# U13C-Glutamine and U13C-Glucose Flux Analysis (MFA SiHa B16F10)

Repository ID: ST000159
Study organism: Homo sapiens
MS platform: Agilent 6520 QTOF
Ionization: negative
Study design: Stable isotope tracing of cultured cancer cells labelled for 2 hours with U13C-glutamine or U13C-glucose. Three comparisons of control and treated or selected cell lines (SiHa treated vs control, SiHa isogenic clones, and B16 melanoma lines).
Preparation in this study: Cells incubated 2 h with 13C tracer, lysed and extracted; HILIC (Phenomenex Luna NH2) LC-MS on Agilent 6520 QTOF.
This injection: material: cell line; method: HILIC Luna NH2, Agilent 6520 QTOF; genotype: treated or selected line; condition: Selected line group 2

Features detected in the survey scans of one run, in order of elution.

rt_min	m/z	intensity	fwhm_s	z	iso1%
22.89	581.814	1.9e3	318	-	-
22.89	381.906	1.7e3	107	-	-
22.89	438.884	1.3e3	69	-	-
22.90	595.800	2.4e3	79	-	-
22.90	701.799	1.8e3	120	-	-
22.90	390.814	1.3e3	36	-	-
22.92	276.927	1.6e3	63	-	-
22.92	812.748	1.3e3	101	-	-
22.92	355.854	1.1e3	43	-	-
22.94	604.812	1.8e3	185	-	-
22.94	358.878	1.8e3	6	-	-
22.94	196.992	1.3e3	39	-	-
22.94	434.836	1.2e3	19	-	-
22.94	641.784	1.2e3	21	-	-
22.94	654.751	1.1e3	5	-	-
22.95	313.899	1.1e3	81	-	-
22.97	331.003	1.3e3	8	-	-
22.97	443.870	1.1e3	52	-	-
23.02	544.846	2.0e3	172	-	-
23.02	362.898	1.4e3	57	-	-
23.02	390.965	1.3e3	50	-	-
23.05	319.888	2.2e3	217	-	-
23.05	177.038	1.5e3	53	-	-
23.05	983.001	1.3e3	183	-	-
23.05	438.880	1.1e3	6	-	-
23.05	882.745	1.0e3	64	-	-
23.07	538.804	1.5e3	152	-	-
23.07	195.035	1.2e3	10	-	-
23.07	382.903	1.2e3	43	-	-
23.10	408.824	1.8e3	35	-	-
23.10	561.815	1.6e3	61	-	-
23.10	307.079	1.3e3	16	-	-
23.10	498.848	1.1e3	28	-	-
23.10	503.838	1.0e3	52	-	-
23.12	276.924	1.4e3	14	-	-
23.14	254.906	3.2e3	241	-	-
23.14	613.786	1.6e3	123	-	-
23.14	285.094	1.5e3	10	-	-
23.14	664.781	1.3e3	125	-	-
23.15	759.769	2.2e3	314	-	-
23.15	484.879	1.2e3	105	-	-
23.15	628.744	1.1e3	69	-	-
23.17	551.808	1.5e3	10	-	-
23.19	699.800	2.0e3	14	-	-
23.19	516.820	1.6e3	6	-	-
23.19	350.918	1.4e3	8	-	-
23.20	285.048	2.4e3	107	-	-
23.20	175.956	1.4e3	21	-	-
23.20	176.978	1.1e3	9	-	-
23.22	254.957	1.7e3	82	-	-
23.22	286.914	1.2e3	8	-	-
23.22	698.771	1.1e3	12	-	-
23.22	449.287	1.1e3	6	-	-
23.24	597.820	2.0e3	172	-	-
23.24	717.760	1.2e3	97	-	-
23.25	392.851	1.5e3	15	1	39
23.25	195.031	1.3e3	17	-	-
23.25	434.833	1.1e3	53	-	-
23.25	641.781	1.1e3	82	-	-
23.27	174.061	1.7e3	9	-	-
23.29	690.764	1.1e3	67	-	-
23.30	560.806	3.2e3	343	-	-
23.30	208.073	1.1e3	10	-	-
23.32	374.853	2.5e3	89	-	-
23.32	543.848	1.2e3	74	-	-
23.32	725.792	1.1e3	59	-	-
23.34	193.055	1.4e3	84	-	-
23.34	307.080	1.3e3	43	-	-
23.34	390.966	1.2e3	20	-	-
23.34	390.815	1.1e3	12	-	-
23.37	556.804	1.0e3	15	-	-
23.39	761.767	2.2e3	311	-	-
23.39	309.087	1.2e3	38	-	-
23.40	561.819	1.5e3	11	-	-
23.40	373.865	1.3e3	75	-	-
23.42	320.887	1.7e3	162	-	-
23.42	196.994	1.4e3	117	-	-
23.44	276.930	1.4e3	19	-	-
23.44	562.833	1.3e3	36	-	-
23.45	362.896	1.3e3	50	-	-
23.45	702.796	1.3e3	137	-	-
23.45	956.975	1.2e3	83	-	-
23.45	555.815	1.0e3	115	-	-
23.47	639.783	3.2e3	351	-	-
23.49	358.880	1.9e3	81	-	-
23.49	804.768	1.5e3	288	-	-
23.49	512.794	1.3e3	45	-	-
23.49	285.094	1.3e3	11	-	-
23.50	683.790	2.4e3	301	-	-
23.50	175.957	1.4e3	30	-	-
23.52	882.746	1.1e3	111	-	-
23.54	742.758	1.6e3	203	-	-
23.54	778.773	1.3e3	198	1	67
23.54	208.935	1.3e3	25	-	-
23.57	340.896	1.9e3	222	-	-
23.57	330.997	1.6e3	92	-	-
23.59	637.786	2.9e3	345	-	-
23.59	174.059	2.0e3	22	-	-
23.59	177.039	1.3e3	25	-	-
23.59	198.955	1.2e3	80	-	-
